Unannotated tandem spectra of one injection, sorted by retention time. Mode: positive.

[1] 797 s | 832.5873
- 184.077 = 5
- 262.256 = 28
- 280.267 = 17
- 281.264 = 3
- 313.274 = 100
- 314.278 = 24
- 315.280 = 3
- 358.281 = 5
- 360.225 = 13
- 404.316 = 12
- 422.326 = 21
- 423.327 = 8
- 434.267 = 8
- 520.336 = 3
- 654.487 = 11
- 655.492 = 4
- 672.497 = 27
- 673.501 = 10

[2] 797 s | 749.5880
- 135.116 = 7
- 184.075 = 13
- 203.141 = 9
- 211.146 = 8
- 215.179 = 7
- 221.158 = 8
- 229.197 = 7
- 285.249 = 10
- 313.277 = 10
- 321.256 = 7
- 336.294 = 7
- 337.312 = 6
- 357.213 = 12
- 357.280 = 100
- 358.282 = 25
- 575.486 = 6
- 622.501 = 6
- 747.523 = 21

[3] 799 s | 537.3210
- 123.043 = 66
- 135.081 = 66
- 144.064 = 51
- 144.085 = 81
- 237.113 = 61
- 256.266 = 74
- 282.279 = 100
- 283.285 = 68
- 311.292 = 54
- 535.266 = 46

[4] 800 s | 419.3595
- 121.068 = 15
- 137.062 = 40
- 137.133 = 9
- 138.069 = 9
- 149.096 = 8
- 150.073 = 16
- 151.073 = 9
- 159.082 = 8
- 161.060 = 5
- 163.077 = 12
- 175.077 = 11
- 176.079 = 6
- 177.093 = 100
- 178.101 = 13
- 179.098 = 6
- 189.092 = 5
- 191.108 = 16
- 205.122 = 5

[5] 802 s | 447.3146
- 136.090 = 6
- 137.096 = 7
- 149.095 = 9
- 163.111 = 7
- 164.084 = 13
- 165.093 = 100
- 166.096 = 14
- 173.129 = 6
- 175.112 = 11
- 177.091 = 6
- 179.105 = 9
- 189.091 = 6
- 191.107 = 13
- 203.109 = 16
- 203.136 = 5
- 205.127 = 13
- 231.140 = 13
- 428.363 = 15

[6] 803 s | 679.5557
- 145.101 = 5
- 184.073 = 17
- 253.110 = 4
- 294.283 = 5
- 308.292 = 5
- 312.289 = 12
- 326.302 = 15
- 327.294 = 4
- 379.246 = 4
- 520.506 = 12
- 521.508 = 6
- 538.519 = 100
- 539.521 = 46
- 540.530 = 4
- 676.450 = 5
- 676.503 = 4
- 677.435 = 8
- 677.621 = 5

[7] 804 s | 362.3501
- 93.068 = 31
- 95.085 = 100
- 98.060 = 55
- 109.102 = 35
- 112.074 = 45
- 119.089 = 40
- 137.097 = 27
- 140.108 = 35
- 142.123 = 59
- 154.126 = 56
- 159.124 = 27
- 166.123 = 35
- 167.133 = 34
- 168.137 = 54
- 182.149 = 28
- 250.214 = 50
- 292.267 = 64
- 306.278 = 28

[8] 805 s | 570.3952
- 165.025 = 3
- 182.051 = 100
- 183.053 = 12
- 184.045 = 5
- 194.049 = 33
- 195.056 = 2
- 196.066 = 28
- 197.064 = 3
- 250.113 = 42
- 251.117 = 5
- 283.265 = 3
- 284.294 = 6
- 311.293 = 5
- 502.319 = 16
- 503.331 = 6
- 514.322 = 22
- 515.327 = 9
- 568.559 = 4

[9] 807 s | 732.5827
- 158.081 = 7
- 184.076 = 100
- 185.077 = 7
- 189.163 = 5
- 201.169 = 12
- 203.183 = 4
- 215.184 = 5
- 229.196 = 7
- 275.207 = 4
- 338.307 = 12
- 339.267 = 12
- 357.279 = 39
- 358.286 = 11
- 413.292 = 4
- 414.299 = 35
- 415.308 = 10
- 553.498 = 4
- 621.499 = 6

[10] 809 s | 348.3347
- 111.047 = 37
- 112.078 = 100
- 179.143 = 45
- 215.097 = 36
- 292.264 = 41

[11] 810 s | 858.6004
- 262.253 = 24
- 280.266 = 16
- 281.265 = 3
- 338.276 = 4
- 339.290 = 100
- 340.290 = 15
- 360.231 = 13
- 404.313 = 13
- 405.321 = 3
- 416.255 = 3
- 422.327 = 24
- 423.325 = 9
- 434.263 = 8
- 440.343 = 3
- 680.503 = 9
- 681.502 = 5
- 698.508 = 27
- 699.509 = 10

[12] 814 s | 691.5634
- 145.102 = 8
- 159.116 = 13
- 161.135 = 6
- 175.153 = 6
- 193.125 = 6
- 207.132 = 8
- 227.138 = 10
- 245.155 = 10
- 247.162 = 8
- 255.176 = 6
- 255.208 = 6
- 259.164 = 10
- 261.187 = 7
- 283.268 = 8
- 293.223 = 6
- 355.265 = 100
- 356.270 = 25
- 409.255 = 13

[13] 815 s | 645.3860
- 145.100 = 5
- 151.078 = 5
- 218.890 = 4
- 237.199 = 4
- 251.124 = 4
- 282.281 = 100
- 283.280 = 19
- 286.028 = 21
- 287.033 = 5
- 318.048 = 7
- 319.064 = 5
- 320.052 = 5
- 346.098 = 9
- 355.268 = 5
- 364.097 = 7
- 397.316 = 5
- 643.451 = 5

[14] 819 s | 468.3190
- 121.106 = 3
- 173.129 = 2
- 187.095 = 2
- 200.075 = 3
- 214.048 = 4
- 216.068 = 9
- 228.068 = 13
- 230.075 = 3
- 246.077 = 21
- 247.084 = 5
- 258.147 = 2
- 282.116 = 2
- 300.161 = 3
- 338.204 = 3
- 342.208 = 2
- 450.299 = 100
- 451.303 = 30
- 452.284 = 3

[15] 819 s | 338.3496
- 86.063 = 27
- 93.069 = 17
- 95.088 = 32
- 97.066 = 21
- 97.100 = 18
- 100.076 = 46
- 107.087 = 42
- 109.104 = 37
- 111.080 = 24
- 121.103 = 45
- 125.097 = 31
- 135.117 = 53
- 149.135 = 44
- 167.146 = 20
- 177.165 = 19
- 226.223 = 15
- 282.281 = 100
- 283.285 = 26

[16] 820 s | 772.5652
- 142.087 = 7
- 165.091 = 2
- 184.075 = 5
- 304.269 = 3
- 313.275 = 19
- 314.280 = 7
- 347.255 = 2
- 362.304 = 100
- 363.308 = 26
- 364.315 = 3
- 380.316 = 7
- 460.275 = 3
- 712.587 = 3
- 713.591 = 3

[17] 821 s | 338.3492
- 93.070 = 51
- 95.087 = 70
- 97.066 = 51
- 97.102 = 60
- 100.076 = 76
- 107.087 = 89
- 109.103 = 62
- 111.082 = 60
- 114.092 = 55
- 121.102 = 100
- 125.098 = 39
- 128.108 = 38
- 135.118 = 93
- 139.112 = 54
- 149.134 = 80
- 296.331 = 45
- 303.306 = 42
- 321.313 = 53

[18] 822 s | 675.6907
- 109.102 = 4
- 111.119 = 6
- 114.094 = 4
- 121.102 = 4
- 135.119 = 5
- 149.133 = 7
- 184.074 = 7
- 191.181 = 4
- 198.187 = 4
- 212.200 = 4
- 226.217 = 4
- 240.233 = 4
- 303.305 = 18
- 304.309 = 4
- 321.316 = 27
- 322.318 = 7
- 338.342 = 100
- 339.346 = 24

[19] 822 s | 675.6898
- 109.102 = 5
- 111.118 = 5
- 114.092 = 4
- 121.103 = 4
- 128.107 = 4
- 135.118 = 7
- 139.114 = 5
- 142.125 = 5
- 149.134 = 7
- 163.150 = 6
- 198.186 = 4
- 212.203 = 4
- 303.305 = 20
- 304.308 = 5
- 321.316 = 33
- 322.319 = 7
- 338.342 = 100
- 339.345 = 22

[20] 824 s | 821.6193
- 133.091 = 32
- 184.077 = 100
- 295.153 = 38
- 334.272 = 31
- 335.279 = 48
- 482.278 = 29
- 560.500 = 81
- 578.517 = 30
- 818.582 = 31
- 819.581 = 32

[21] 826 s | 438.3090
- 95.089 = 7
- 184.070 = 5
- 186.058 = 28
- 198.055 = 37
- 199.061 = 8
- 200.072 = 30
- 201.078 = 5
- 204.067 = 14
- 212.074 = 18
- 216.065 = 35
- 217.074 = 9
- 237.122 = 7
- 240.107 = 6
- 256.103 = 5
- 323.144 = 5
- 420.235 = 5
- 420.290 = 100
- 421.291 = 23

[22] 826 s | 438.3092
- 172.079 = 7
- 186.057 = 38
- 198.054 = 36
- 198.092 = 7
- 199.060 = 8
- 200.072 = 38
- 204.068 = 9
- 214.088 = 7
- 216.065 = 56
- 217.068 = 10
- 224.109 = 4
- 226.092 = 7
- 238.087 = 6
- 284.168 = 4
- 296.165 = 8
- 420.291 = 100
- 421.296 = 43
- 422.291 = 6

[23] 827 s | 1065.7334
- 126.054 = 8
- 138.059 = 15
- 144.069 = 5
- 168.067 = 13
- 186.078 = 22
- 204.088 = 91
- 205.091 = 12
- 252.270 = 10
- 264.269 = 100
- 265.270 = 15
- 282.281 = 14
- 366.135 = 6
- 502.495 = 15
- 503.504 = 6
- 520.510 = 66
- 521.510 = 26
- 522.520 = 11
- 682.554 = 7

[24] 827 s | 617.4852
- 206.971 = 9
- 228.977 = 9
- 268.924 = 10
- 311.953 = 8
- 329.964 = 12
- 331.960 = 22
- 335.218 = 50
- 336.219 = 9
- 337.241 = 12
- 339.250 = 13
- 393.970 = 41
- 395.952 = 7
- 455.998 = 21
- 475.990 = 19
- 477.990 = 30
- 540.008 = 100
- 558.018 = 40
- 615.415 = 8

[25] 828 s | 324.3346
- 86.097 = 100
- 109.103 = 34
- 156.136 = 49
- 195.039 = 34

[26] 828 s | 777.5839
- 184.077 = 100
- 185.082 = 22
- 223.067 = 27
- 225.040 = 23
- 321.115 = 21
- 342.286 = 24
- 351.161 = 19
- 355.064 = 26
- 359.035 = 26
- 362.305 = 58
- 363.305 = 37
- 364.311 = 26
- 365.137 = 20
- 429.083 = 21
- 462.266 = 24
- 497.306 = 26
- 597.463 = 22
- 774.538 = 42

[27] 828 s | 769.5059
- 128.074 = 6
- 133.085 = 6
- 142.089 = 11
- 147.111 = 5
- 184.050 = 5
- 184.076 = 65
- 277.108 = 5
- 313.273 = 16
- 342.281 = 6
- 362.250 = 6
- 362.304 = 100
- 363.304 = 4
- 478.300 = 5
- 491.263 = 32
- 492.271 = 5
- 519.288 = 19
- 520.306 = 7
- 659.535 = 4

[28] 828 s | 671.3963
- 135.118 = 3
- 286.025 = 16
- 288.023 = 4
- 308.296 = 100
- 309.300 = 19
- 318.049 = 12
- 319.055 = 3
- 320.052 = 4
- 346.087 = 5
- 347.092 = 3
- 364.093 = 10
- 365.100 = 3
- 407.139 = 3

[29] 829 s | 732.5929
- 149.133 = 5
- 158.083 = 5
- 161.134 = 5
- 184.074 = 26
- 201.167 = 4
- 203.140 = 5
- 211.150 = 5
- 215.181 = 10
- 229.159 = 8
- 278.174 = 4
- 304.187 = 6
- 321.258 = 11
- 332.221 = 5
- 339.269 = 25
- 340.271 = 7
- 414.299 = 100
- 415.305 = 29
- 416.307 = 4

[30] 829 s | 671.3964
- 286.028 = 16
- 308.295 = 100
- 309.298 = 21
- 310.301 = 3
- 318.054 = 14
- 319.061 = 3
- 320.051 = 5
- 346.088 = 5
- 355.261 = 2
- 364.094 = 11
- 366.089 = 3
- 407.139 = 2

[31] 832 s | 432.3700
- 123.080 = 5
- 135.085 = 5
- 149.064 = 4
- 150.067 = 3
- 151.077 = 31
- 152.082 = 9
- 163.117 = 3
- 164.085 = 29
- 165.090 = 3
- 173.097 = 4
- 176.079 = 4
- 177.090 = 5
- 189.092 = 14
- 190.096 = 3
- 191.108 = 100
- 192.113 = 11
- 203.110 = 4
- 295.298 = 3

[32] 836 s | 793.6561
- 86.096 = 7
- 175.151 = 11
- 184.074 = 100
- 202.169 = 8
- 203.180 = 8
- 204.183 = 9
- 215.183 = 12
- 233.179 = 7
- 255.211 = 9
- 357.281 = 49
- 358.284 = 19
- 365.313 = 10
- 383.329 = 58
- 384.329 = 8
- 402.257 = 8
- 538.499 = 7
- 791.499 = 6
- 791.575 = 8

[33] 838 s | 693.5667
- 190.121 = 5
- 222.074 = 4
- 293.206 = 6
- 296.294 = 10
- 308.295 = 5
- 326.298 = 16
- 522.522 = 11
- 524.499 = 9
- 534.520 = 10
- 536.512 = 5
- 552.533 = 100
- 553.463 = 6
- 553.537 = 35
- 554.530 = 8
- 675.599 = 5
- 690.516 = 5
- 691.397 = 6
- 691.506 = 17

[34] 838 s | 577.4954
- 93.071 = 17
- 95.086 = 19
- 107.086 = 19
- 109.101 = 21
- 121.102 = 27
- 125.099 = 18
- 133.105 = 17
- 135.120 = 30
- 147.118 = 19
- 149.133 = 26
- 161.137 = 19
- 165.129 = 28
- 177.128 = 26
- 247.243 = 19
- 249.226 = 20
- 265.253 = 27
- 277.218 = 100
- 295.230 = 27

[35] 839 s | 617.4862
- 269.938 = 13
- 290.931 = 14
- 311.957 = 8
- 317.189 = 10
- 335.220 = 100
- 336.228 = 16
- 339.249 = 37
- 351.960 = 11
- 371.966 = 10
- 393.975 = 23
- 395.966 = 12
- 455.984 = 21
- 457.984 = 9
- 475.986 = 24
- 477.990 = 28
- 540.006 = 70
- 558.022 = 51
- 615.471 = 11

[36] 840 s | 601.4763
- 125.099 = 61
- 131.090 = 44
- 147.117 = 54
- 172.129 = 44
- 231.143 = 40
- 399.319 = 43
- 599.452 = 100
- 599.495 = 76

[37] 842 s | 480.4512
- 107.085 = 3
- 139.112 = 4
- 196.208 = 26
- 197.210 = 10
- 208.207 = 100
- 209.212 = 16
- 210.220 = 4
- 226.212 = 6
- 227.221 = 5
- 253.264 = 4
- 283.265 = 3

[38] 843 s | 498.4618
- 196.208 = 25
- 197.210 = 5
- 208.207 = 100
- 209.212 = 16
- 226.220 = 14
- 227.221 = 3

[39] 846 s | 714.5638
- 184.076 = 3
- 233.228 = 6
- 245.225 = 5
- 250.254 = 12
- 262.254 = 100
- 263.257 = 21
- 264.266 = 4
- 272.260 = 6
- 280.267 = 11
- 435.272 = 5
- 504.479 = 3
- 516.479 = 9
- 517.474 = 4
- 518.480 = 2
- 534.483 = 6
- 535.484 = 2
- 599.497 = 3
- 600.512 = 4

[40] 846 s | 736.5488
- 134.985 = 18
- 184.073 = 36
- 264.271 = 32
- 265.273 = 18
- 282.279 = 80
- 300.289 = 45
- 342.767 = 12
- 464.282 = 12
- 507.132 = 11
- 518.500 = 11
- 536.500 = 37
- 554.517 = 100
- 555.522 = 32
- 572.531 = 32
- 621.484 = 35
- 733.534 = 17
- 734.482 = 21
- 734.531 = 18

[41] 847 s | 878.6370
- 207.136 = 8
- 247.245 = 7
- 252.271 = 22
- 264.270 = 100
- 265.274 = 31
- 272.262 = 11
- 282.282 = 10
- 305.981 = 20
- 506.484 = 12
- 518.491 = 42
- 519.491 = 12
- 520.504 = 7
- 536.501 = 40
- 537.505 = 19
- 538.500 = 7
- 736.528 = 19
- 737.546 = 8
- 738.544 = 7

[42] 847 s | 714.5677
- 233.227 = 4
- 245.227 = 4
- 250.254 = 10
- 254.248 = 2
- 262.254 = 100
- 263.257 = 19
- 264.262 = 3
- 272.260 = 5
- 280.264 = 11
- 504.474 = 3
- 516.478 = 11
- 517.479 = 4
- 518.491 = 4
- 534.486 = 7
- 535.492 = 3
- 696.541 = 2

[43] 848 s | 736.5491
- 109.104 = 24
- 134.985 = 34
- 161.133 = 20
- 184.075 = 34
- 264.266 = 33
- 272.258 = 39
- 282.277 = 47
- 300.288 = 42
- 482.315 = 29
- 536.502 = 27
- 554.513 = 100
- 555.533 = 25
- 572.515 = 21
- 574.482 = 34
- 575.475 = 19
- 599.503 = 26
- 733.465 = 22
- 734.535 = 24

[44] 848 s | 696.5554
- 137.133 = 4
- 250.253 = 18
- 261.230 = 4
- 262.254 = 100
- 263.254 = 19
- 264.271 = 4
- 280.263 = 19
- 504.481 = 7
- 516.484 = 12
- 517.480 = 6
- 518.491 = 9
- 523.531 = 4
- 525.508 = 4
- 534.492 = 4
- 552.537 = 29
- 553.536 = 15
- 573.467 = 4
- 573.499 = 5

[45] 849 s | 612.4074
- 123.118 = 6
- 135.116 = 6
- 173.128 = 8
- 182.050 = 100
- 183.052 = 16
- 194.051 = 14
- 196.069 = 23
- 197.073 = 8
- 198.063 = 6
- 250.114 = 30
- 251.117 = 14
- 261.228 = 7
- 335.213 = 7
- 544.331 = 36
- 545.332 = 19
- 556.337 = 17
- 557.337 = 14
- 558.332 = 7

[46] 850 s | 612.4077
- 135.118 = 2
- 182.051 = 100
- 183.052 = 9
- 184.046 = 4
- 194.051 = 14
- 196.067 = 21
- 250.113 = 29
- 251.112 = 4
- 303.270 = 2
- 496.305 = 4
- 502.325 = 3
- 514.319 = 3
- 544.330 = 32
- 545.333 = 9
- 546.333 = 4
- 556.330 = 25
- 557.333 = 10
- 558.331 = 3

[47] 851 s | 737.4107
- 122.060 = 2
- 184.077 = 2
- 286.024 = 17
- 287.029 = 7
- 288.021 = 4
- 318.054 = 15
- 320.050 = 7
- 342.279 = 100
- 343.281 = 23
- 344.292 = 6
- 346.085 = 9
- 348.084 = 3
- 705.370 = 30
- 706.363 = 16
- 707.369 = 16
- 708.369 = 5

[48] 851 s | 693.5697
- 95.086 = 4
- 149.134 = 4
- 184.078 = 6
- 233.172 = 4
- 306.267 = 4
- 308.291 = 6
- 321.232 = 4
- 326.306 = 19
- 327.317 = 7
- 524.502 = 7
- 534.521 = 10
- 535.529 = 5
- 552.460 = 7
- 552.536 = 100
- 553.532 = 37
- 554.550 = 9
- 636.374 = 3
- 691.512 = 4

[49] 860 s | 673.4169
- 156.139 = 8
- 170.152 = 5
- 175.135 = 4
- 184.075 = 7
- 200.165 = 5
- 208.062 = 5
- 266.285 = 5
- 288.044 = 12
- 308.295 = 100
- 309.295 = 27
- 334.086 = 17
- 335.093 = 8
- 336.083 = 5
- 340.277 = 5
- 355.259 = 9
- 377.170 = 8
- 643.371 = 6
- 653.498 = 5

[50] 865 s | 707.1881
- 109.101 = 24
- 134.983 = 100
- 184.070 = 52
- 223.072 = 23
- 285.010 = 31
- 287.010 = 24
- 299.062 = 46
- 356.072 = 54
- 357.065 = 23
- 360.031 = 24
- 361.023 = 30
- 573.481 = 48
- 575.496 = 33
- 595.405 = 25
- 595.467 = 83
- 596.475 = 37
- 597.486 = 35
- 705.509 = 28

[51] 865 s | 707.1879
- 134.982 = 100
- 167.057 = 34
- 184.074 = 54
- 223.063 = 79
- 224.065 = 37
- 225.044 = 43
- 285.013 = 79
- 287.012 = 33
- 299.059 = 76
- 300.064 = 39
- 301.065 = 59
- 355.068 = 82
- 356.073 = 87
- 357.066 = 80
- 359.030 = 53
- 361.028 = 67
- 573.478 = 42
- 595.468 = 82

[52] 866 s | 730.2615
- 123.041 = 6
- 134.985 = 8
- 149.139 = 7
- 167.056 = 7
- 175.117 = 7
- 184.075 = 100
- 185.079 = 8
- 264.273 = 14
- 279.230 = 7
- 337.285 = 7
- 355.072 = 6
- 357.280 = 7
- 359.030 = 7
- 361.016 = 7
- 429.092 = 11
- 599.484 = 7
- 618.466 = 9
- 621.477 = 12

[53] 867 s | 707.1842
- 223.065 = 62
- 224.066 = 29
- 225.051 = 40
- 285.009 = 28
- 286.010 = 33
- 287.009 = 35
- 299.062 = 52
- 300.064 = 44
- 301.062 = 54
- 355.069 = 65
- 356.071 = 72
- 357.068 = 100
- 358.070 = 31
- 359.030 = 39
- 360.031 = 32
- 361.023 = 66
- 431.088 = 28
- 595.468 = 33

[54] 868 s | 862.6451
- 252.270 = 10
- 264.269 = 100
- 265.273 = 19
- 282.280 = 17
- 283.284 = 3
- 490.498 = 3
- 502.498 = 8
- 503.504 = 2
- 520.508 = 38
- 521.511 = 13
- 522.513 = 2
- 844.614 = 5

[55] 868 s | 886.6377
- 318.170 = 2
- 323.276 = 8
- 330.169 = 4
- 339.265 = 3
- 341.287 = 11
- 342.288 = 4
- 357.280 = 18
- 358.280 = 3
- 492.307 = 3
- 493.306 = 2
- 494.326 = 100
- 495.329 = 30
- 496.343 = 5
- 627.527 = 2
- 850.592 = 4
- 851.577 = 2
- 851.610 = 2
- 884.607 = 72

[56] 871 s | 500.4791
- 109.105 = 11
- 121.101 = 6
- 198.190 = 8
- 198.225 = 31
- 199.228 = 7
- 210.224 = 76
- 211.227 = 19
- 219.216 = 10
- 228.234 = 100
- 229.243 = 12
- 254.243 = 7
- 266.250 = 8
- 272.260 = 9
- 464.449 = 16
- 482.456 = 57
- 483.472 = 23

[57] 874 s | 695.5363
- 134.097 = 24
- 135.113 = 25
- 147.118 = 28
- 161.139 = 35
- 163.153 = 24
- 165.123 = 20
- 262.258 = 31
- 276.205 = 22
- 326.304 = 21
- 349.251 = 21
- 351.148 = 24
- 401.261 = 27
- 552.535 = 100
- 553.504 = 20
- 553.553 = 22
- 573.482 = 21
- 693.453 = 23
- 693.533 = 19

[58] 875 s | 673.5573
- 145.103 = 6
- 149.133 = 4
- 199.150 = 5
- 213.166 = 4
- 215.180 = 12
- 227.142 = 9
- 245.153 = 17
- 259.172 = 4
- 265.254 = 7
- 309.258 = 50
- 310.261 = 11
- 319.243 = 6
- 337.252 = 35
- 338.255 = 10
- 355.263 = 100
- 356.266 = 26
- 357.277 = 6
- 373.275 = 5

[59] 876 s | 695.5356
- 95.087 = 36
- 97.102 = 32
- 109.094 = 30
- 124.084 = 26
- 133.099 = 33
- 159.115 = 31
- 215.187 = 25
- 224.068 = 26
- 284.250 = 28
- 301.252 = 25
- 319.226 = 37
- 323.258 = 51
- 355.265 = 26
- 395.258 = 100
- 396.263 = 33
- 522.526 = 29
- 552.532 = 51
- 693.438 = 36

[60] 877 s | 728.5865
- 184.072 = 22
- 259.243 = 18
- 264.268 = 16
- 272.257 = 14
- 276.269 = 100
- 277.270 = 19
- 278.285 = 11
- 294.286 = 10
- 338.309 = 9
- 368.320 = 9
- 518.489 = 7
- 520.511 = 7
- 530.494 = 16
- 531.494 = 14
- 532.516 = 11
- 599.502 = 10
- 617.463 = 7
- 618.450 = 12

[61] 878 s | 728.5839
- 95.089 = 5
- 149.130 = 5
- 151.149 = 5
- 184.075 = 19
- 259.246 = 16
- 272.261 = 14
- 276.270 = 100
- 277.270 = 16
- 294.283 = 11
- 338.307 = 6
- 350.296 = 5
- 368.317 = 13
- 530.493 = 16
- 531.497 = 9
- 532.506 = 6
- 548.503 = 7
- 617.450 = 9
- 710.551 = 4

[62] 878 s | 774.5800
- 173.136 = 4
- 184.074 = 37
- 216.072 = 4
- 258.074 = 4
- 301.261 = 7
- 303.267 = 6
- 313.275 = 100
- 314.277 = 20
- 347.306 = 4
- 364.267 = 4
- 364.323 = 71
- 365.324 = 19
- 382.330 = 4
- 436.282 = 4
- 454.291 = 11
- 478.295 = 7
- 496.304 = 11
- 774.570 = 5

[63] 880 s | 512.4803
- 95.092 = 6
- 109.103 = 7
- 210.222 = 21
- 222.223 = 100
- 223.226 = 26
- 236.246 = 5
- 240.230 = 16
- 241.237 = 7
- 256.263 = 19
- 283.262 = 19
- 284.271 = 7

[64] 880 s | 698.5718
- 83.087 = 5
- 119.083 = 6
- 135.117 = 5
- 193.196 = 5
- 245.231 = 5
- 250.248 = 11
- 251.255 = 5
- 262.253 = 100
- 263.260 = 19
- 280.266 = 18
- 319.225 = 10
- 401.265 = 41
- 402.273 = 13
- 518.494 = 12
- 519.499 = 5
- 573.483 = 15
- 681.552 = 5
- 695.516 = 9

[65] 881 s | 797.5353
- 159.117 = 4
- 184.038 = 4
- 184.074 = 100
- 185.076 = 9
- 185.124 = 5
- 189.159 = 4
- 339.291 = 6
- 433.226 = 8
- 434.237 = 4
- 437.215 = 4
- 519.288 = 29
- 520.292 = 7
- 538.532 = 12
- 539.525 = 5
- 629.481 = 5
- 794.609 = 4
- 795.488 = 4
- 795.599 = 6

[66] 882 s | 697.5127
- 107.087 = 7
- 117.095 = 8
- 125.023 = 7
- 256.268 = 7
- 262.253 = 31
- 280.263 = 13
- 319.220 = 17
- 321.238 = 14
- 401.219 = 8
- 401.266 = 100
- 402.269 = 30
- 518.492 = 6
- 553.526 = 7
- 573.487 = 25
- 574.492 = 8
- 679.519 = 6
- 695.524 = 22
- 697.504 = 70

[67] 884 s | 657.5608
- 121.103 = 8
- 147.118 = 5
- 149.134 = 8
- 161.133 = 6
- 195.138 = 6
- 201.164 = 10
- 215.182 = 11
- 229.197 = 7
- 243.211 = 9
- 247.242 = 8
- 249.186 = 6
- 261.187 = 9
- 265.254 = 9
- 283.262 = 4
- 339.271 = 4
- 357.279 = 100
- 358.282 = 29
- 401.268 = 12

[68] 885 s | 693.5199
- 149.134 = 57
- 189.166 = 30
- 203.182 = 36
- 313.277 = 57
- 319.221 = 42
- 320.237 = 30
- 321.239 = 74
- 323.208 = 35
- 357.279 = 61
- 395.254 = 34
- 417.259 = 60
- 435.283 = 52
- 553.549 = 36
- 679.550 = 30
- 691.474 = 45
- 691.513 = 100

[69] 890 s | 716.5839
- 121.100 = 3
- 184.074 = 5
- 252.268 = 19
- 264.269 = 100
- 265.276 = 14
- 272.266 = 4
- 282.287 = 9
- 307.187 = 8
- 416.311 = 4
- 433.259 = 10
- 434.263 = 6
- 506.490 = 5
- 518.489 = 12
- 519.494 = 5
- 520.522 = 5
- 536.501 = 9
- 698.567 = 5
- 699.575 = 3

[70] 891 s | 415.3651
- 107.084 = 5
- 121.104 = 12
- 123.079 = 7
- 135.085 = 8
- 151.076 = 100
- 152.080 = 12
- 162.066 = 8
- 165.093 = 5
- 177.093 = 23
- 178.102 = 6
- 190.096 = 7
- 191.110 = 30
- 219.135 = 6

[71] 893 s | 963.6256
- 323.255 = 48
- 683.367 = 100
- 684.362 = 63

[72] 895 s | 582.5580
- 123.084 = 3
- 181.086 = 3
- 252.267 = 20
- 253.277 = 3
- 264.268 = 100
- 265.275 = 28
- 282.286 = 7
- 283.283 = 6
- 331.957 = 4
- 334.276 = 3
- 393.970 = 4
- 413.980 = 5
- 455.992 = 4
- 475.996 = 5
- 528.514 = 5
- 546.526 = 4
- 558.020 = 19

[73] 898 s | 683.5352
- 80.036 = 2
- 85.102 = 2
- 95.087 = 3
- 113.003 = 4
- 125.021 = 3
- 147.118 = 3
- 159.122 = 3
- 169.024 = 3
- 313.267 = 2
- 335.254 = 2
- 401.267 = 100
- 402.270 = 30
- 403.275 = 5
- 499.454 = 2
- 510.491 = 3
- 571.482 = 3
- 573.486 = 22
- 574.493 = 5

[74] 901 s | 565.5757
- 281.298 = 11
- 282.280 = 85
- 283.286 = 16
- 284.286 = 2
- 299.305 = 15
- 300.313 = 3
- 309.326 = 15
- 310.312 = 100
- 311.315 = 18
- 327.338 = 14
- 328.340 = 2

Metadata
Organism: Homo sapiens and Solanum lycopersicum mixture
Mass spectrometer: maXis
Preparation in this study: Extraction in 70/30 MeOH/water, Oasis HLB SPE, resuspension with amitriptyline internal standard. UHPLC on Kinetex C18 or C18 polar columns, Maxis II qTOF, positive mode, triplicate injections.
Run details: extract: 70/30 methanol/water, SPE Oasis HLB; serum percent: 0; material: mixture of human serum (NIST SRM 1950), human fecal extracts and tomato seedling extract
Project: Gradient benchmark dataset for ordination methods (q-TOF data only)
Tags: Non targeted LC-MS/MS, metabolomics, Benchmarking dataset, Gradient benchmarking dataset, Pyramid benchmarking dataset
